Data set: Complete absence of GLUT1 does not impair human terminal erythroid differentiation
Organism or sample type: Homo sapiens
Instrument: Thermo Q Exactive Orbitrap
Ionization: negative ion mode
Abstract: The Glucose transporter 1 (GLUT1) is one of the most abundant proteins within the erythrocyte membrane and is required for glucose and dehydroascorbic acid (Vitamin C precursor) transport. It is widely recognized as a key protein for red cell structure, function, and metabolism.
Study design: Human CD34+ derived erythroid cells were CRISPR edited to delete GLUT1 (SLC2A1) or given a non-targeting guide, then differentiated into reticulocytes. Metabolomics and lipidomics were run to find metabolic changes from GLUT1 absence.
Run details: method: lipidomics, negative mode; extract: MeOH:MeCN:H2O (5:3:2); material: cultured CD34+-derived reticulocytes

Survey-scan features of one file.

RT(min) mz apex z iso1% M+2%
2.76 938.5281 4.4e4 - - -
2.76 433.3321 3.8e4 - - -
2.76 912.5118 3.7e4 - - -
2.76 933.5892 3.2e4 - - -
2.76 648.4250 2.4e4 - - -
2.76 221.1291 2.2e4 - - -
2.77 934.6027 1.0e5 - - -
2.77 303.2331 7.9e4 - - -
2.77 849.5169 6.4e4 - - -
2.77 976.6121 4.1e4 - - -
2.77 893.5420 3.5e4 - - -
2.77 897.5798 3.3e4 - - -
2.77 465.3583 2.4e4 - - -
2.77 549.4158 2.4e4 - - -
2.77 871.5569 2.2e4 - - -
2.77 958.6028 1.6e4 - - -
2.78 818.5555 8.9e4 - - -
2.78 399.0971 8.8e4 - - -
2.78 243.1237 6.4e4 - - -
2.78 830.5561 5.5e4 - - -
2.78 820.5670 3.7e4 - - -
2.78 453.3950 3.0e4 - - -
2.79 960.6192 2.6e4 - - -
2.79 186.1572 2.6e4 - - -
2.79 141.0909 1.7e4 - - -
2.80 558.3650 5.8e4 - - -
2.80 355.3218 3.7e4 - - -
2.80 693.4826 3.4e4 - - -
2.80 383.3532 3.4e4 - - -
2.80 451.3427 3.4e4 - - -
2.80 810.4935 2.3e4 - - -
2.80 490.2524 2.2e4 - - -
2.80 193.0975 1.9e4 - - -
2.80 610.4093 1.4e5 1 37 -
2.80 423.3845 9.2e4 1 31 -
2.80 351.2518 8.6e4 - - -
2.80 704.4516 6.1e4 - - -
2.80 461.1163 6.0e4 - - -
2.80 860.5658 5.9e4 - - -
2.80 833.5261 4.0e4 - - -
2.80 802.4880 3.2e4 - - -
2.80 828.5032 2.4e4 - - -
2.80 904.5925 1.9e4 - - -
2.80 255.1239 1.9e4 - - -
2.80 155.1066 1.8e4 - - -
2.81 997.5217 5.5e4 1 50 -
2.81 498.2575 4.9e4 - - -
2.81 973.5216 4.9e4 1 51 -
2.81 341.3061 4.2e4 - - -
2.81 856.4981 2.2e4 - - -
2.81 831.5223 2.1e4 - - -
2.82 666.4359 7.8e4 1 32 -
2.82 493.3360 7.5e4 - - -
2.82 475.3430 5.6e4 - - -
2.82 419.3532 3.5e4 - - -
2.82 462.2574 3.4e4 - - -
2.82 774.5274 3.2e4 - - -
2.82 486.2575 3.2e4 - - -
2.82 636.4249 3.1e4 - - -
2.82 159.0652 2.8e4 - - -
2.82 840.5032 2.8e4 - - -
2.82 474.2572 2.7e4 - - -
2.82 917.5413 2.7e4 - - -
2.82 1480.8464 2.3e4 - - -
2.82 298.2832 2.3e4 - - -
2.82 225.1491 2.3e4 - - -
2.82 875.1457 1.7e4 - - -
2.82 182.0087 1.6e4 - - -
2.83 809.5217 9.4e4 1 62 -
2.83 126.0548 1.5e4 - - -
2.84 559.3463 1.3e5 1 35 -
2.84 842.5194 9.9e4 - - -
2.84 873.5153 7.6e4 1 47 -
2.84 357.2801 5.0e4 - - -
2.84 314.0779 4.6e4 - - -
2.84 672.1495 4.2e4 - - -
2.84 315.0752 3.4e4 - - -
2.84 542.3697 2.6e4 - - -
2.84 172.0970 2.4e4 - - -
2.84 716.4874 2.3e4 - - -
2.84 802.5237 2.3e4 - - -
2.84 298.0463 2.2e4 - - -
2.84 858.5510 1.9e4 - - -
2.84 299.0440 1.9e4 - - -
2.84 461.3487 1.5e5 1 28 -
2.84 515.3743 7.6e4 1 45 -
2.84 963.5851 6.1e4 1 73 -
2.84 949.5220 3.6e4 - - -
2.84 236.1048 1.6e4 - - -
2.85 1026.5811 7.5e4 1 64 -
2.85 507.3513 5.0e4 - - -
2.85 925.5208 4.4e4 1 58 -
2.85 832.5344 4.3e4 - - -
2.85 775.5620 4.2e4 - - -
2.85 746.4985 2.9e4 - - -
2.85 697.4899 2.7e4 - - -
2.85 662.4410 2.4e4 - - -
2.85 653.4060 2.2e4 - - -
2.86 445.3326 8.8e4 - - -
2.86 650.4409 5.8e4 1 43 -
